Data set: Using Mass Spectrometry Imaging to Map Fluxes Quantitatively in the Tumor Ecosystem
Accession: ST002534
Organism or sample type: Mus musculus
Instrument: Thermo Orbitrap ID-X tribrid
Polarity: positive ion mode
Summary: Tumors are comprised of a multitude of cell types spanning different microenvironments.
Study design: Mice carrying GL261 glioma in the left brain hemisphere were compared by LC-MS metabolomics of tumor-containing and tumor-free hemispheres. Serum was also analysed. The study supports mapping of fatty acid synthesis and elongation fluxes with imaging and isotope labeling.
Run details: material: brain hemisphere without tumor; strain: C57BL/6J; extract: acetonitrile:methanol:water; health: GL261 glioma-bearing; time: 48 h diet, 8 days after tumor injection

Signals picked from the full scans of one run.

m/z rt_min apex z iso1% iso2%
740.588 2.02 3.5e3 - - -
173.478 2.05 2.7e4 - - -
114.091 2.05 2.2e4 - - -
127.073 2.05 2.1e4 - - -
195.123 2.05 9.3e3 - - -
74.096 2.05 7.2e3 - - -
83.060 2.05 7.1e3 - - -
444.332 2.05 6.5e3 - - -
86.060 2.05 6.4e3 - - -
194.117 2.05 5.4e3 - - -
72.081 2.05 5.0e3 - - -
768.533 2.05 3.9e3 - - -
78.009 2.05 3.8e3 - - -
756.591 2.05 3.7e3 - - -
383.217 2.05 3.1e3 - - -
105.070 2.05 2.7e3 - - -
130.159 2.08 2.2e4 - - -
106.053 2.08 1.6e4 - - -
121.086 2.08 9.8e3 - - -
100.076 2.08 6.9e3 - - -
123.964 2.08 4.3e3 - - -
680.480 2.08 3.8e3 - - -
566.551 2.08 3.8e3 - - -
797.588 2.08 3.7e3 - - -
180.102 2.08 3.0e3 - - -
252.109 2.11 5.9e3 - - -
165.076 2.11 4.7e3 - - -
576.411 2.11 3.7e3 - - -
132.056 2.14 1.4e4 - - -
249.180 2.14 1.3e4 - - -
80.024 2.14 5.2e3 - - -
125.107 2.14 4.0e3 - - -
468.389 2.14 4.0e3 - - -
103.039 2.14 3.8e3 - - -
107.070 2.14 2.6e3 - - -
146.980 2.17 3.2e4 - - -
283.129 2.17 1.6e4 - - -
121.086 2.17 9.6e3 - - -
250.183 2.17 9.6e3 - - -
205.118 2.17 8.4e3 - - -
87.044 2.17 7.1e3 - - -
130.086 2.17 6.2e3 - - -
365.207 2.17 4.7e3 - - -
113.071 2.17 4.6e3 - - -
113.034 2.17 4.1e3 - - -
332.185 2.17 4.1e3 - - -
109.076 2.17 3.9e3 - - -
652.570 2.17 2.9e3 - - -
424.363 2.17 2.9e3 - - -
155.070 2.17 2.9e3 - - -
195.088 2.17 2.9e3 - - -
95.085 2.17 2.6e3 - - -
245.113 2.20 2.5e4 - - -
88.112 2.20 1.1e4 - - -
93.045 2.20 1.1e4 - - -
251.187 2.20 1.1e4 - - -
86.060 2.20 9.5e3 - - -
123.100 2.20 9.2e3 - - -
89.060 2.20 8.4e3 - - -
80.045 2.20 8.0e3 - - -
151.097 2.20 5.9e3 - - -
131.118 2.20 5.3e3 - - -
167.093 2.20 3.1e3 - - -
131.048 2.20 3.0e3 - - -
126.091 2.20 2.8e3 - - -
77.013 2.20 2.8e3 - - -
95.060 2.23 1.9e4 - - -
138.068 2.23 1.1e4 - - -
118.065 2.23 8.4e3 - - -
83.060 2.23 6.5e3 - - -
168.069 2.23 5.8e3 - - -
193.133 2.23 4.8e3 - - -
188.037 2.23 4.6e3 - - -
338.342 2.23 4.5e3 - - -
125.060 2.23 4.3e3 - - -
812.655 2.23 3.7e3 1 73 -
192.138 2.23 3.5e3 - - -
99.055 2.23 3.4e3 - - -
149.060 2.23 3.1e3 - - -
756.551 2.23 2.9e3 - - -
116.062 2.23 2.9e3 - - -
816.647 2.23 2.6e3 - - -
171.113 2.26 5.2e4 1 9 -
114.091 2.26 2.0e4 - - -
190.107 2.26 1.1e4 - - -
123.080 2.26 8.1e3 - - -
107.060 2.26 6.8e3 - - -
214.253 2.26 4.9e3 - - -
114.055 2.26 4.9e3 - - -
571.432 2.26 4.8e3 - - -
598.299 2.26 4.2e3 - - -
371.315 2.26 4.1e3 - - -
745.556 2.26 3.0e3 - - -
228.123 2.26 2.6e3 - - -
104.071 2.29 3.9e4 - - -
127.073 2.29 2.4e4 - - -
90.091 2.29 1.3e4 - - -
278.116 2.29 4.0e3 - - -
163.075 2.29 3.7e3 - - -
318.300 2.29 3.5e3 - - -
